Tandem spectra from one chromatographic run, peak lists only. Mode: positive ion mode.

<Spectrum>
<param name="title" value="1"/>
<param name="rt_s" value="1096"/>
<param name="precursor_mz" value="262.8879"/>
<productMz>204.9125 205.6739 215.2140</productMz>
<intensity>94.4 96.6 100.0</intensity>
</Spectrum>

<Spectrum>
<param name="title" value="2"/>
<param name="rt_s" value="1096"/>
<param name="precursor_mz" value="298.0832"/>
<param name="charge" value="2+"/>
<productMz>267.9989 282.0509 284.0303 300.0615</productMz>
<intensity>4.7 9.8 21.1 100.0</intensity>
</Spectrum>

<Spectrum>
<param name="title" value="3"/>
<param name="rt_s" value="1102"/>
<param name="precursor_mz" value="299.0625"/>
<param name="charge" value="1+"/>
<productMz>73.0467 91.0571 93.0542 124.0698 147.0792 157.8890 227.0394 268.9960 272.0581 283.0490 285.0275 299.0607</productMz>
<intensity>6.4 12.0 6.3 5.4 4.7 4.8 6.0 12.5 6.5 41.9 100.0 38.8</intensity>
</Spectrum>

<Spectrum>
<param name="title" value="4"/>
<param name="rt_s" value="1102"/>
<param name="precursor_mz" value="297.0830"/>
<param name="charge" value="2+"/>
<productMz>91.0572 266.9981 281.0501 283.0297 299.0608</productMz>
<intensity>3.4 3.3 9.2 18.8 100.0</intensity>
</Spectrum>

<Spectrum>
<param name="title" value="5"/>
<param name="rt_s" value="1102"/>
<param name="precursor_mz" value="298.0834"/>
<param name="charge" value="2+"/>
<productMz>267.9987 282.0509 284.0302 300.0616</productMz>
<intensity>3.6 9.0 17.7 100.0</intensity>
</Spectrum>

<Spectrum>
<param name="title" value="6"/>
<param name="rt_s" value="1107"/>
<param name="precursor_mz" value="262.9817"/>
<productMz>209.8838 237.2710</productMz>
<intensity>100.0 84.8</intensity>
</Spectrum>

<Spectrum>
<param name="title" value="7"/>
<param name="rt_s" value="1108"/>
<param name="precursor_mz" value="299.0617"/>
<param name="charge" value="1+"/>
<productMz>50.9978 66.9118 73.0468 91.0571 227.0393 268.9955 283.0484 285.0273 299.0617</productMz>
<intensity>4.3 3.6 9.2 11.8 5.3 17.0 49.0 100.0 31.1</intensity>
</Spectrum>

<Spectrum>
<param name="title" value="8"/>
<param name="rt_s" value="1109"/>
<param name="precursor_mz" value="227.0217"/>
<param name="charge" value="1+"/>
<productMz>57.0708 64.0145 78.9766 101.1043 200.0974</productMz>
<intensity>84.5 89.1 85.3 87.3 100.0</intensity>
</Spectrum>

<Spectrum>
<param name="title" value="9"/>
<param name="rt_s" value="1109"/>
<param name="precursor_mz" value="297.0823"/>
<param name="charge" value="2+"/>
<productMz>266.9984 281.0501 283.0298 299.0609</productMz>
<intensity>3.1 10.7 19.0 100.0</intensity>
</Spectrum>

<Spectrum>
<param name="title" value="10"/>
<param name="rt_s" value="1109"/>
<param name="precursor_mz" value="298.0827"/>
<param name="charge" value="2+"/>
<productMz>282.0505 284.0300 300.0614</productMz>
<intensity>9.3 17.8 100.0</intensity>
</Spectrum>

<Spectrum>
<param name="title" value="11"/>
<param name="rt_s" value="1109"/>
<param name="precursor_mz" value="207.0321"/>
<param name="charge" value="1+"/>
<productMz>59.8777 59.9824 60.6206 66.4741 68.7893 100.3214 154.7684 161.5654 207.0325</productMz>
<intensity>34.4 37.8 37.1 45.2 47.0 48.2 49.5 47.8 100.0</intensity>
</Spectrum>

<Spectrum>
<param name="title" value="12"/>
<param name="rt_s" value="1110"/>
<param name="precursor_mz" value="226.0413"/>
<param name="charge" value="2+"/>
<productMz>61.5984 67.6293 84.8723 86.4745 89.4548 91.0543 94.8374 100.7908 103.2301 144.1536 226.0417 228.0403 230.0194</productMz>
<intensity>3.4 3.1 3.4 3.5 4.0 10.2 3.2 3.2 3.4 3.8 5.1 100.0 13.3</intensity>
</Spectrum>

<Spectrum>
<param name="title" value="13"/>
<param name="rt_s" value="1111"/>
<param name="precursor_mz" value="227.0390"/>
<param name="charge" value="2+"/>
<productMz>53.3262 54.0514 56.5880 67.9576 69.0698 79.1297 80.9747 85.6368 117.1825 121.1008 142.7385 174.7102 229.0375 231.0160</productMz>
<intensity>9.7 11.1 9.6 11.9 10.7 10.4 10.3 12.1 13.0 12.0 11.9 16.1 100.0 23.3</intensity>
</Spectrum>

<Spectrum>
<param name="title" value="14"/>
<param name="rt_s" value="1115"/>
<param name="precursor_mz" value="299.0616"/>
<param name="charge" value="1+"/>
<productMz>56.8990 65.8826 91.9911 208.1307 216.9426 242.9676 268.9950 276.7212 283.0479 285.0273 299.0598</productMz>
<intensity>6.6 6.1 7.0 8.9 7.0 8.3 22.4 8.4 53.3 100.0 8.2</intensity>
</Spectrum>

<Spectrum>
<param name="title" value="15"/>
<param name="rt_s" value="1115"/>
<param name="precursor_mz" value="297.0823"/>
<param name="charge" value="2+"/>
<productMz>266.9989 281.0501 283.0298 299.0610</productMz>
<intensity>3.1 10.0 19.3 100.0</intensity>
</Spectrum>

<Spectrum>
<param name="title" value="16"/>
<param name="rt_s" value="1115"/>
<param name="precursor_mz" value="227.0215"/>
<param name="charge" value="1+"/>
<productMz>57.0699 121.1022 139.9916 213.1502</productMz>
<intensity>90.5 90.5 100.0 99.6</intensity>
</Spectrum>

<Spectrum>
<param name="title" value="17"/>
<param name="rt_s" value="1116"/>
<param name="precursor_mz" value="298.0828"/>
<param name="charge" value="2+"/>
<productMz>267.9985 282.0508 284.0304 300.0617</productMz>
<intensity>3.4 10.4 17.5 100.0</intensity>
</Spectrum>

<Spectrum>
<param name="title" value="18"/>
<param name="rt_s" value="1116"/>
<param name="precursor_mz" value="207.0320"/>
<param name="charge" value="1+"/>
<productMz>115.0571 169.0348 192.9785 207.0316</productMz>
<intensity>17.8 18.6 35.2 100.0</intensity>
</Spectrum>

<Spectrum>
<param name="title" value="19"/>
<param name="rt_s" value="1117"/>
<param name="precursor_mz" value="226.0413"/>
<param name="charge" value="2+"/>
<productMz>91.0540 226.0418 228.0401 230.0200</productMz>
<intensity>5.1 3.1 100.0 11.4</intensity>
</Spectrum>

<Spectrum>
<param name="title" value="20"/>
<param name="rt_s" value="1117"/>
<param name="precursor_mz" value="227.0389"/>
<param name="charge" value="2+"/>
<productMz>59.9080 74.8923 75.6513 75.8796 78.5001 80.3553 83.0853 141.6408 143.9945 165.2910 168.3941 215.1620 227.0375 229.0365 231.0153</productMz>
<intensity>4.6 4.4 4.5 4.0 4.3 4.3 4.5 4.8 6.5 5.3 5.1 6.3 6.2 100.0 10.8</intensity>
</Spectrum>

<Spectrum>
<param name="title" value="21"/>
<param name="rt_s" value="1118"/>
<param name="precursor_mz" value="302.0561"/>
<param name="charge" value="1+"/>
<productMz>62.9965 67.6159 77.8692 131.1298 142.6148</productMz>
<intensity>81.0 90.2 100.0 88.4 98.8</intensity>
</Spectrum>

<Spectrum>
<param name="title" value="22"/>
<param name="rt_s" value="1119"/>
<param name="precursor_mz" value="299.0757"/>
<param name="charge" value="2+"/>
<productMz>268.9964 283.0469 285.0271 301.0587</productMz>
<intensity>3.3 10.9 18.1 100.0</intensity>
</Spectrum>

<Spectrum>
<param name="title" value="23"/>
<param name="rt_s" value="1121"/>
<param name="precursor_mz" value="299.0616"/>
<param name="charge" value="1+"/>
<productMz>73.0466 86.9907 90.8623 91.0572 105.8743 145.9761 169.0547 221.8015 227.0412 267.0174 268.9966 283.0485 285.0265</productMz>
<intensity>15.0 7.6 8.5 7.7 7.7 8.0 10.0 8.3 17.0 16.4 12.1 45.5 100.0</intensity>
</Spectrum>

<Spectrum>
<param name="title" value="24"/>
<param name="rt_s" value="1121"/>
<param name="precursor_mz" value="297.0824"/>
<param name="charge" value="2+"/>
<productMz>266.9984 281.0502 283.0298 299.0609</productMz>
<intensity>3.5 10.5 18.9 100.0</intensity>
</Spectrum>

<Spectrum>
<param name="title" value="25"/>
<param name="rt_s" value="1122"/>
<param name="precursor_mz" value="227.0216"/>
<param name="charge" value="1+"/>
<productMz>69.0699 84.9529 102.0480</productMz>
<intensity>100.0 91.0 77.7</intensity>
</Spectrum>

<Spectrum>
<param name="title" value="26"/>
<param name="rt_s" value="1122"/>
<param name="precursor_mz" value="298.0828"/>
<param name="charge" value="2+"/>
<productMz>267.9986 282.0508 284.0302 300.0616</productMz>
<intensity>3.2 9.2 19.1 100.0</intensity>
</Spectrum>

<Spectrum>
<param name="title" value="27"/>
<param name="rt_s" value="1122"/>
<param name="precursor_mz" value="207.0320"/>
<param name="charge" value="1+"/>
<productMz>71.9174 133.0139 159.1453 169.0351 192.9803 207.0316</productMz>
<intensity>8.1 13.5 11.7 15.5 10.1 100.0</intensity>
</Spectrum>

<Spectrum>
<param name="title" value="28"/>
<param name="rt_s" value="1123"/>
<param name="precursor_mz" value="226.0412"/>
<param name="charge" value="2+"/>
<productMz>228.0401 230.0189</productMz>
<intensity>100.0 13.1</intensity>
</Spectrum>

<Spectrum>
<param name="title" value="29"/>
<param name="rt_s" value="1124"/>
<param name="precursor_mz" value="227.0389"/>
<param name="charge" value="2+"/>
<productMz>62.6288 66.8279 68.6829 71.6687 84.5907 88.5045 174.5807 191.7103 197.1788 209.7040 221.3751 227.0390 229.0367 231.0163</productMz>
<intensity>3.7 3.3 3.9 3.7 3.7 3.9 4.6 5.9 5.6 4.6 4.4 7.1 100.0 10.9</intensity>
</Spectrum>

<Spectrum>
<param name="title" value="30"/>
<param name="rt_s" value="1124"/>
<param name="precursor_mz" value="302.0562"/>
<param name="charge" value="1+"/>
<productMz>50.8589 272.3195</productMz>
<intensity>62.1 100.0</intensity>
</Spectrum>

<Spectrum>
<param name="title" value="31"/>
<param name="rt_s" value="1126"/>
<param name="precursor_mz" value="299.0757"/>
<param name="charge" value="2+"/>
<productMz>268.9956 283.0482 285.0272 301.0585</productMz>
<intensity>3.3 12.2 18.0 100.0</intensity>
</Spectrum>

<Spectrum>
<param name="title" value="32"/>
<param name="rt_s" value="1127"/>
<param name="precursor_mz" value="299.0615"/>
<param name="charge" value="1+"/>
<productMz>53.0723 56.0537 91.0570 135.8667 227.0421 231.1329 267.0166 268.9960 283.0480 285.0272</productMz>
<intensity>6.5 6.2 11.3 8.3 8.8 7.8 7.5 15.4 58.8 100.0</intensity>
</Spectrum>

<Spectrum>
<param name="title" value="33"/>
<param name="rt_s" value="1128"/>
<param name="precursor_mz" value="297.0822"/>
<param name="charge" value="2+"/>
<productMz>266.9984 281.0500 283.0297 299.0609</productMz>
<intensity>3.6 10.4 19.1 100.0</intensity>
</Spectrum>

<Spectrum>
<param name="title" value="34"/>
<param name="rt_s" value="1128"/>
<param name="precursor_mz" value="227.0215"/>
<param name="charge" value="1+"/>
<productMz>50.2972 51.3813 52.5341 60.5903 65.7473 68.1425 80.3523 80.4468 103.5465 104.8342</productMz>
<intensity>82.2 70.6 70.7 88.2 74.7 100.0 89.0 94.4 86.0 92.6</intensity>
</Spectrum>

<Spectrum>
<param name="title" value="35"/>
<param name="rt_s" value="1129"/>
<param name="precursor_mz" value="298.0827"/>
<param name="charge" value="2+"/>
<productMz>267.9991 282.0508 284.0304 300.0616</productMz>
<intensity>3.4 9.1 17.6 100.0</intensity>
</Spectrum>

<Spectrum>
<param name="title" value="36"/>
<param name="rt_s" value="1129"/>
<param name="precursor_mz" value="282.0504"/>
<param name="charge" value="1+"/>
<productMz>57.0699 73.0466 74.0462 91.0571 92.0562 125.0856 199.0919 226.0429 249.9858 266.0198 266.9985 267.9987 268.9354 269.8211 282.0508</productMz>
<intensity>1.9 13.9 3.1 16.8 4.7 2.0 2.0 2.1 2.4 19.7 2.1 52.2 2.2 2.4 100.0</intensity>
</Spectrum>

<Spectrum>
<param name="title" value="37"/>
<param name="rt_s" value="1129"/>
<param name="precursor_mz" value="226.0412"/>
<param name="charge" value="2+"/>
<productMz>210.0294 228.0402 230.0192</productMz>
<intensity>3.2 100.0 12.7</intensity>
</Spectrum>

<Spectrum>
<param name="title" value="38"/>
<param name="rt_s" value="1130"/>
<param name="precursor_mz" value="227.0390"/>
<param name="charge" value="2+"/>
<productMz>91.2803 95.3439 101.9577 115.5705 182.4242 215.3939 229.0366 231.0169</productMz>
<intensity>3.6 3.4 3.4 3.1 3.3 3.4 100.0 7.4</intensity>
</Spectrum>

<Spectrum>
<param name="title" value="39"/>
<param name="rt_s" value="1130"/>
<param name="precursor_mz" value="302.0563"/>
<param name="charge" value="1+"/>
<productMz>57.1162 63.9692 68.1090 121.3912 155.4471 174.5583</productMz>
<intensity>83.8 97.2 85.4 97.1 100.0 99.6</intensity>
</Spectrum>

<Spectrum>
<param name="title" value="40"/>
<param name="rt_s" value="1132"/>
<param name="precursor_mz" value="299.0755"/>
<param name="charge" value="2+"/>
<productMz>283.0475 285.0271 301.0585</productMz>
<intensity>11.8 20.5 100.0</intensity>
</Spectrum>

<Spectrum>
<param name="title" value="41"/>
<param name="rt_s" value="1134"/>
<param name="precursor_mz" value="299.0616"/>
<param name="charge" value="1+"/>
<productMz>50.8995 73.0467 105.8648 225.1205 238.0322 263.2136 268.9970 283.0482 285.0266</productMz>
<intensity>5.6 10.4 7.8 7.3 6.8 7.0 15.0 35.6 100.0</intensity>
</Spectrum>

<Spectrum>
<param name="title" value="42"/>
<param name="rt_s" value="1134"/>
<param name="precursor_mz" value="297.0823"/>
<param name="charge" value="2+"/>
<productMz>266.9984 281.0501 283.0297 299.0609</productMz>
<intensity>3.8 11.1 19.2 100.0</intensity>
</Spectrum>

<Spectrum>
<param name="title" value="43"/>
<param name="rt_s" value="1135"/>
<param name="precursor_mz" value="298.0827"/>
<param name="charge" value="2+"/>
<productMz>267.9987 282.0507 284.0302 300.0615</productMz>
<intensity>3.6 8.8 18.2 100.0</intensity>
</Spectrum>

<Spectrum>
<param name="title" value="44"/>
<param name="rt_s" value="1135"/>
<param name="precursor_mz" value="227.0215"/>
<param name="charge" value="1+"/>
<productMz>60.9248 170.0524</productMz>
<intensity>82.4 100.0</intensity>
</Spectrum>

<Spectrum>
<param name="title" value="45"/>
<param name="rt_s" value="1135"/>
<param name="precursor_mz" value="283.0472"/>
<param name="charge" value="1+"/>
<productMz>73.0467 91.0573 93.0540 122.1299 180.8633 225.0447 267.0172 268.9962 283.0477</productMz>
<intensity>17.0 21.6 6.3 2.9 3.4 4.1 19.1 52.5 100.0</intensity>
</Spectrum>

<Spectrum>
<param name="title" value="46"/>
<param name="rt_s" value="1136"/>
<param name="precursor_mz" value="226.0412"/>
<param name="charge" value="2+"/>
<productMz>228.0401 230.0192</productMz>
<intensity>100.0 11.7</intensity>
</Spectrum>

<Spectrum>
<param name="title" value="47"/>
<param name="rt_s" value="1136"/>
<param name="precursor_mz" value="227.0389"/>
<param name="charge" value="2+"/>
<productMz>54.3371 63.5796 79.5068 91.9971 98.2297 113.0936 114.1877 127.2871 227.0390 229.0368 231.0169</productMz>
<intensity>3.5 3.1 3.9 4.8 4.1 3.8 3.5 4.1 7.4 100.0 11.6</intensity>
</Spectrum>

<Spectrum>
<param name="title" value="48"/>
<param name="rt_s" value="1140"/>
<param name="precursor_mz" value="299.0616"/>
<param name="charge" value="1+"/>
<productMz>50.0728 73.0467 91.0570 227.0412 267.0159 268.9977 283.0480 285.0269 299.0594</productMz>
<intensity>5.0 14.3 9.8 11.1 10.6 21.7 45.4 100.0 6.8</intensity>
</Spectrum>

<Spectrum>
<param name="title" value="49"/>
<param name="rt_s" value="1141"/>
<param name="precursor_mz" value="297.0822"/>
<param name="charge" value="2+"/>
<productMz>73.0466 266.9982 281.0502 283.0298 299.0609</productMz>
<intensity>3.1 3.3 10.7 18.6 100.0</intensity>
</Spectrum>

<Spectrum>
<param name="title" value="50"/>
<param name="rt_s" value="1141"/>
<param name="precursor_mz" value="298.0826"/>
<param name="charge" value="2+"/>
<productMz>282.0508 284.0302 300.0614</productMz>
<intensity>8.9 17.7 100.0</intensity>
</Spectrum>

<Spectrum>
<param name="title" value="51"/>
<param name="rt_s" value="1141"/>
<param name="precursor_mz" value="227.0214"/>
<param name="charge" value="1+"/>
<productMz>51.9344 53.9795 121.0999</productMz>
<intensity>74.0 79.6 100.0</intensity>
</Spectrum>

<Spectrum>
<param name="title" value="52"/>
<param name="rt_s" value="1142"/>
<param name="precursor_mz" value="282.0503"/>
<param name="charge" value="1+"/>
<productMz>62.9118 73.0466 74.0465 74.0502 77.9377 91.0571 92.0570 209.0794 226.0442 252.0061 266.0192 266.9992 267.0259 267.9984 282.0504</productMz>
<intensity>1.8 12.5 4.1 4.3 2.0 20.9 6.0 2.1 2.9 2.4 21.4 4.7 2.4 49.5 100.0</intensity>
</Spectrum>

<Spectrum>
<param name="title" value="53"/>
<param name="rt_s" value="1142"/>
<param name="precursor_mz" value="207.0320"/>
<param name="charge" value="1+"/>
<productMz>73.0468 75.0265 91.0573 133.0135 191.0000 192.9799 207.0310</productMz>
<intensity>6.5 10.5 7.0 7.0 11.5 12.1 100.0</intensity>
</Spectrum>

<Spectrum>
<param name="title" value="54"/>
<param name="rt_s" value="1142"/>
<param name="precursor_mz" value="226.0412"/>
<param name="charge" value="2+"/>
<productMz>228.0401 230.0191</productMz>
<intensity>100.0 10.8</intensity>
</Spectrum>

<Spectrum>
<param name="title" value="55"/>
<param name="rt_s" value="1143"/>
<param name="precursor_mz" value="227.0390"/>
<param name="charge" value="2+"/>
<productMz>95.0143 108.5252 116.9521 130.4615 145.7393 178.6765 229.0367 231.0169</productMz>
<intensity>3.2 3.3 3.5 3.1 3.4 3.2 100.0 8.8</intensity>
</Spectrum>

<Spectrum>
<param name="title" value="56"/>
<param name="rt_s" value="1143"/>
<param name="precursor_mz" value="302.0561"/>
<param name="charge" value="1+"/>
<productMz>53.1119 54.4217 55.8351 56.1845 58.2220 60.2950 60.5863 67.3821 94.3946 117.2521 122.1903 125.7051 127.6148 161.2779 163.0190 164.6316</productMz>
<intensity>65.2 81.0 75.0 70.2 72.4 74.2 79.2 68.1 78.1 87.1 80.6 85.7 90.4 83.9 83.3 100.0</intensity>
</Spectrum>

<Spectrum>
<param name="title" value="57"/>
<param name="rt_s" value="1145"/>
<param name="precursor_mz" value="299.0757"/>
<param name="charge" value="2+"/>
<productMz>268.9967 283.0470 285.0273 301.0585</productMz>
<intensity>4.2 9.3 14.8 100.0</intensity>
</Spectrum>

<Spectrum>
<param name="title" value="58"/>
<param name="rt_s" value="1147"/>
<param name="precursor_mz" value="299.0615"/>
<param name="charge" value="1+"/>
<productMz>73.0468 138.9447 202.1045 213.8133 267.0179 268.9961 270.1169 283.0485 285.0275</productMz>
<intensity>17.4 10.2 9.0 10.4 11.3 22.1 10.2 63.4 100.0</intensity>
</Spectrum>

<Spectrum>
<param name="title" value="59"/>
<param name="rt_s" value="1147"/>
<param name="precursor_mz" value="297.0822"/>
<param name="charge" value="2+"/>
<productMz>266.9981 281.0500 283.0297 299.0608</productMz>
<intensity>3.5 10.2 18.4 100.0</intensity>
</Spectrum>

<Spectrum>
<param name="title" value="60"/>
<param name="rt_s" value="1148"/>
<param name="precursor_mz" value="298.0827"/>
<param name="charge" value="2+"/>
<productMz>267.9989 282.0507 284.0302 300.0614</productMz>
<intensity>3.4 9.2 18.8 100.0</intensity>
</Spectrum>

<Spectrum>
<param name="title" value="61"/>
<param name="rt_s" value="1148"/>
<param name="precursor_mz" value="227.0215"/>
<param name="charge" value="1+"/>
<productMz>69.0698 77.0599 103.0727 217.9103</productMz>
<intensity>97.7 75.9 95.6 100.0</intensity>
</Spectrum>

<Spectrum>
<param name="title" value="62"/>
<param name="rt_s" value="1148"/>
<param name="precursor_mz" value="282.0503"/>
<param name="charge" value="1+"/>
<productMz>73.0467 74.0464 74.0500 91.0571 92.0564 104.1430 195.8139 226.0421 249.9873 266.0193 266.9986 267.9985 282.0507</productMz>
<intensity>15.7 2.1 2.1 19.8 3.1 2.0 2.0 2.8 2.5 21.1 4.9 49.3 100.0</intensity>
</Spectrum>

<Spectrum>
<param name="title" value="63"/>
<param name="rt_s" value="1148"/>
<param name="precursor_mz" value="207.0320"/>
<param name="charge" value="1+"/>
<productMz>73.0468 91.0571 191.0011 192.9807 207.0309</productMz>
<intensity>9.6 9.6 14.3 7.5 100.0</intensity>
</Spectrum>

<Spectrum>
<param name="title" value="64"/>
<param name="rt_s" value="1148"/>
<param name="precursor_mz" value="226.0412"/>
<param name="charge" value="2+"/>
<productMz>228.0401 230.0185</productMz>
<intensity>100.0 11.5</intensity>
</Spectrum>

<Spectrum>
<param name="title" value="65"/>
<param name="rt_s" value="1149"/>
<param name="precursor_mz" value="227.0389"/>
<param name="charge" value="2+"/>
<productMz>64.2962 66.7545 89.0070 127.8901 145.4405 152.8635 220.2089 229.0366 230.1397 231.0187</productMz>
<intensity>3.2 3.3 3.7 3.3 3.1 3.7 3.5 100.0 4.1 11.3</intensity>
</Spectrum>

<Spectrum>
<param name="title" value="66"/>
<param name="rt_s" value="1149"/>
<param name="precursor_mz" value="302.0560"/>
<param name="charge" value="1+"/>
<productMz>54.0590 91.9919 117.1027 134.8219 174.9938</productMz>
<intensity>66.3 100.0 87.9 71.0 93.7</intensity>
</Spectrum>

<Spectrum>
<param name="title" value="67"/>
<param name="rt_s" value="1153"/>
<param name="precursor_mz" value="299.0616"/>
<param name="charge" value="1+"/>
<productMz>54.9319 73.0465 105.9704 131.1002 167.1439 268.9964 283.0478 285.0266 290.9192</productMz>
<intensity>7.3 12.1 8.1 10.1 9.3 24.6 51.6 100.0 12.2</intensity>
</Spectrum>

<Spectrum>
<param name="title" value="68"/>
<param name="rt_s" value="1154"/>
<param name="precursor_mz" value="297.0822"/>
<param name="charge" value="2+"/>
<productMz>266.9980 281.0500 283.0297 299.0608</productMz>
<intensity>3.3 10.4 18.4 100.0</intensity>
</Spectrum>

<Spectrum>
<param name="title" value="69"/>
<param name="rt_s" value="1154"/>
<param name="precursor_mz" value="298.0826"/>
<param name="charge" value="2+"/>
<productMz>282.0507 284.0302 300.0614</productMz>
<intensity>9.8 18.7 100.0</intensity>
</Spectrum>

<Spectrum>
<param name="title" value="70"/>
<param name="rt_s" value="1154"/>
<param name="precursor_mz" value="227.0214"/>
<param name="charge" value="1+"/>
<productMz>54.9452 200.0041</productMz>
<intensity>86.4 100.0</intensity>
</Spectrum>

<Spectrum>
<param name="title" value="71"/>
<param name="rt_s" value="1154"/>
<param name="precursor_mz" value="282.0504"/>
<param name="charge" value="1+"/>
<productMz>55.9152 73.0466 91.0572 92.0566 193.0320 208.0328 211.0470 229.0016 230.0017 249.9901 252.0032 265.1608 266.0200 266.9985 267.9985 275.3056 276.8553 282.0507</productMz>
<intensity>2.1 16.1 20.0 3.8 1.9 2.3 1.7 2.5 2.6 3.2 2.4 1.9 17.7 4.6 47.3 1.8 1.9 100.0</intensity>
</Spectrum>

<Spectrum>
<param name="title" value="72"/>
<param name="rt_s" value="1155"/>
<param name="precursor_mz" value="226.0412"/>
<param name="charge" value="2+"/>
<productMz>228.0402 230.0200</productMz>
<intensity>100.0 10.7</intensity>
</Spectrum>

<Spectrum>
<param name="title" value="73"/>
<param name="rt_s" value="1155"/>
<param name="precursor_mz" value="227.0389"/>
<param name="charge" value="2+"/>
<productMz>52.5398 52.8577 56.0821 59.3986 60.7063 68.1447 73.6300 75.2110 75.6271 88.1903 185.1432 215.4773 227.0382 229.0363 231.0163</productMz>
<intensity>3.5 3.6 3.5 4.1 4.4 3.6 3.2 3.5 3.4 4.1 4.1 4.1 8.4 100.0 12.0</intensity>
</Spectrum>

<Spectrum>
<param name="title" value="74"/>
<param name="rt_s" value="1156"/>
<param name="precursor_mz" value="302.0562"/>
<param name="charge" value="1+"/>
<productMz>88.9894 200.2174 283.2404 300.0473</productMz>
<intensity>99.0 97.0 89.2 100.0</intensity>
</Spectrum>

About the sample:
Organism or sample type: Homo sapiens
Acquired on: Thermo Q Exactive Orbitrap
Run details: genotype: wild type; strain: A549; time: 24 hours; method: reversed phase C18, positive mode; material: lung cancer cells; chromatography: Reversed phase; Phenomenex Kinetex C18 (150 x 2.1mm,2.6um)
Project: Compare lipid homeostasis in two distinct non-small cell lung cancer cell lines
